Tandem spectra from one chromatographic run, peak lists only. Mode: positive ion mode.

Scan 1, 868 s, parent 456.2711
Vs (above 60% of base peak) | 456.272
M (5-25%) | 445.284 393.214 165.077
W (below 5%) | 454.211 453.364 445.783 427.317 423.237 389.223 324.782 305.156 304.204 277.214 276.168 272.155 268.844 235.115 218.076 210.116 188.108 184.886 165.101 147.080 144.075 93.067 90.975 89.053

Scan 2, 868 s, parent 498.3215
Vs (above 60% of base peak) | 495.321
M (5-25%) | 496.324 495.248 276.161 226.951 177.114 158.962 89.055
W (below 5%) | 489.305 121.062

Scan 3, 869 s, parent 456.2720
Vs (above 60% of base peak) | 456.271
M (5-25%) | 453.786 445.279 389.708 389.217 348.221 326.215 286.992 277.216 260.185 203.118 166.089 165.011 113.126
W (below 5%) | 453.298 452.280 422.698 362.314 298.186 260.834 254.149 233.183 165.089 159.021 155.071 144.081 133.064 129.980

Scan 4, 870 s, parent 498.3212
Vs (above 60% of base peak) | 495.321
S (25-60%) | 496.325
M (5-25%) | 433.246 277.210 226.951 158.963
W (below 5%) | 498.323 496.245 489.802 233.194 232.124 188.101 177.117

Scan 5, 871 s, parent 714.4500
Vs (above 60% of base peak) | 714.450
W (below 5%) | 711.491 710.497 641.348 479.249 463.258 435.220 375.198 287.152 271.153 243.120 199.092 183.097

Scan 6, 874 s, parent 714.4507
Vs (above 60% of base peak) | 714.450
W (below 5%) | 711.499 710.505 641.357 463.251 435.223 391.197 375.197 331.180 287.148 271.155 243.124 171.062

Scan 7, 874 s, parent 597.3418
Vs (above 60% of base peak) | 597.346
M (5-25%) | 595.341
W (below 5%) | 595.266 594.362 590.871 586.422 571.332 566.838 566.337 525.820 465.238 397.051 392.254 362.932 336.917 295.690 255.951 231.946 226.952 202.099 185.897 166.087 158.963 144.073 137.020 128.953 90.976 90.962

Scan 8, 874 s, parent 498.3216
Vs (above 60% of base peak) | 495.319
S (25-60%) | 226.952
M (5-25%) | 498.318 496.322 495.242 490.309 489.809 489.301 487.324 433.241 431.268 362.919 294.942 233.187 165.099 158.961 133.083 90.973 89.055
W (below 5%) | 486.815 433.744 349.195 278.218 277.212 232.131 178.118 166.089 149.095

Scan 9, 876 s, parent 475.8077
Vs (above 60% of base peak) | 465.312 464.815 459.284 408.754 277.217 133.082 102.064 89.055
S (25-60%) | 473.332 473.268 472.750 467.303 460.281 411.230 409.262 408.208 326.206 270.149 233.192 226.954 221.135 210.118 193.122 188.104 177.110 165.083 155.096 121.063

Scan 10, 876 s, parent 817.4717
Vs (above 60% of base peak) | 817.477
M (5-25%) | 774.971 685.454 546.838 218.926
W (below 5%) | 815.442 815.389 741.899 730.434 648.861 618.810 548.969 409.945 399.831 362.928 361.267 358.110 338.952 336.880 313.274 297.822 226.953 219.076 212.083 184.886 158.965 155.076 151.068

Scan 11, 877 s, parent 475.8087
Vs (above 60% of base peak) | 459.289 408.756 221.137 177.115 133.081 121.061
S (25-60%) | 473.313 473.265 467.294 465.317 464.816 415.254 411.227 278.221 233.194 113.129 89.054
M (5-25%) | 475.802 466.790 465.809 345.745 342.187 276.154 265.166 234.191 209.115 147.080 105.066

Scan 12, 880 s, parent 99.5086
Vs (above 60% of base peak) | 97.006
S (25-60%) | 87.999
M (5-25%) | 98.003 89.001 87.944 78.991

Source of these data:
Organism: Citrus sinensis
Instrument: maXis 4G
Extract: ethanol (100%)
Material: leaf
Project: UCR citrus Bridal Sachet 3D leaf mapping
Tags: citrus, orange, HLB, greening, leaf
